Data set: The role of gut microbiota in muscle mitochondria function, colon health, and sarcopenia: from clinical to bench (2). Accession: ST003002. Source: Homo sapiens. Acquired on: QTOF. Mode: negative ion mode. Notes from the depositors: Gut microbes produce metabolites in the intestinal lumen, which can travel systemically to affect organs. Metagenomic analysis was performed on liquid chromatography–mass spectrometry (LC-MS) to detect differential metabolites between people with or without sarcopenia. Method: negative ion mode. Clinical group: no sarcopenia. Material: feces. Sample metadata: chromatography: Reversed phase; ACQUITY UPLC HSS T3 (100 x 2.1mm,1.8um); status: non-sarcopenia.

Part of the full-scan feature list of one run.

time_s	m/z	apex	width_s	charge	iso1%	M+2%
121	229.155	7.9e2	3	-	-	-
121	113.025	4.7e2	4	-	-	-
121	293.873	3.2e2	3	-	-	-
121	217.859	2.9e2	4	-	-	-
121	119.947	2.7e2	6	-	-	-
122	180.067	3.8e2	4	-	-	-
122	255.899	4.7e2	4	-	-	-
122	981.016	4.3e2	205	-	-	-
122	257.897	3.0e2	2	-	-	-
123	254.080	6.4e2	2	-	-	-
123	330.167	3.9e2	2	-	-	-
123	254.948	3.2e2	5	-	-	-
123	514.892	2.9e2	3	-	-	-
123	378.943	1.4e3	3	-	-	-
123	344.965	1.2e3	3	-	-	-
123	281.099	1.1e3	3	-	-	-
123	88.041	9.7e2	3	-	-	-
123	271.014	8.7e2	3	-	-	-
123	303.080	7.8e2	3	-	-	-
123	338.052	6.9e2	2	-	-	-
123	437.213	6.3e2	2	-	-	-
123	316.070	5.9e2	2	-	-	-
123	382.938	4.9e2	2	-	-	-
123	119.037	3.4e2	5	-	-	-
124	195.052	5.9e2	2	-	-	-
124	276.061	5.0e2	3	-	-	-
124	193.816	3.1e2	22	-	-	-
124	168.887	1.1e3	34	-	-	-
124	378.917	4.3e2	88	-	-	-
124	253.071	3.6e2	5	-	-	-
125	210.900	4.0e2	29	-	-	-
125	346.161	4.6e2	2	-	-	-
125	185.875	3.0e2	12	-	-	-
126	117.020	4.6e2	23	-	-	-
126	376.007	3.4e2	3	-	-	-
126	243.897	6.3e2	27	-	-	-
126	450.029	4.9e2	6	-	-	-
126	358.018	3.0e2	2	-	-	-
126	77.967	2.7e2	3	-	-	-
127	165.912	8.8e2	32	-	-	-
127	187.012	5.3e2	3	-	-	-
127	167.909	4.0e2	14	-	-	-
127	267.941	2.9e2	8	-	-	-
127	161.045	3.6e2	12	-	-	-
127	239.056	3.6e2	3	-	-	-
127	208.930	2.7e2	5	-	-	-
128	269.067	6.0e2	3	-	-	-
128	119.948	3.7e2	4	-	-	-
129	203.056	5.1e2	4	-	-	-
130	211.083	6.9e2	2	-	-	-
130	236.056	6.3e2	5	-	-	-
130	314.124	5.2e2	3	-	-	-
130	316.151	4.2e2	6	-	-	-
130	214.880	3.9e2	24	-	-	-
131	117.056	8.6e2	4	-	-	-
131	184.884	4.3e2	31	-	-	-
131	222.077	3.9e2	2	-	-	-
131	216.088	1.4e3	4	-	-	-
131	269.113	5.5e2	4	-	-	-
131	97.961	3.7e2	51	-	-	-
132	514.891	3.0e2	5	-	-	-
132	173.081	2.7e2	4	-	-	-
132	189.077	9.5e2	3	-	-	-
133	166.865	4.0e2	16	-	-	-
133	227.903	3.6e2	11	-	-	-
133	198.907	3.0e2	5	-	-	-
134	203.886	6.6e2	37	-	-	-
134	181.839	3.3e2	32	-	-	-
135	187.061	5.4e2	7	-	-	-
135	233.103	3.9e2	2	-	-	-
135	471.209	3.0e2	4	-	-	-
135	983.989	2.9e2	8	-	-	-
135	113.989	3.0e2	3	-	-	-
136	159.032	5.8e2	3	-	-	-
136	251.030	4.7e2	3	-	-	-
136	186.883	3.1e2	7	-	-	-
136	178.051	1.3e3	3	-	-	-
136	162.056	8.3e2	4	-	-	-
136	227.140	3.8e2	9	-	-	-
136	176.038	3.3e2	3	-	-	-
137	117.035	4.8e2	2	-	-	-
137	94.031	2.7e2	8	-	-	-
137	433.152	5.9e2	3	-	-	-
137	955.968	2.7e2	6	-	-	-
138	203.833	3.0e2	2	-	-	-
138	99.009	4.9e2	2	-	-	-
139	344.903	5.4e2	2	-	-	-
139	137.024	1.4e3	4	-	-	-
139	373.886	8.0e2	3	-	-	-
139	280.029	7.8e2	2	-	-	-
139	194.045	7.6e2	3	-	-	-
139	389.096	7.3e2	2	-	-	-
139	293.019	7.2e2	2	-	-	-
139	124.041	6.1e2	4	-	-	-
139	346.900	5.0e2	3	-	-	-
139	136.039	4.9e2	2	-	-	-
139	309.045	4.5e2	2	-	-	-
139	319.916	3.8e2	2	-	-	-
139	330.996	3.1e2	2	-	-	-
140	453.198	1.3e3	6	1	26	-
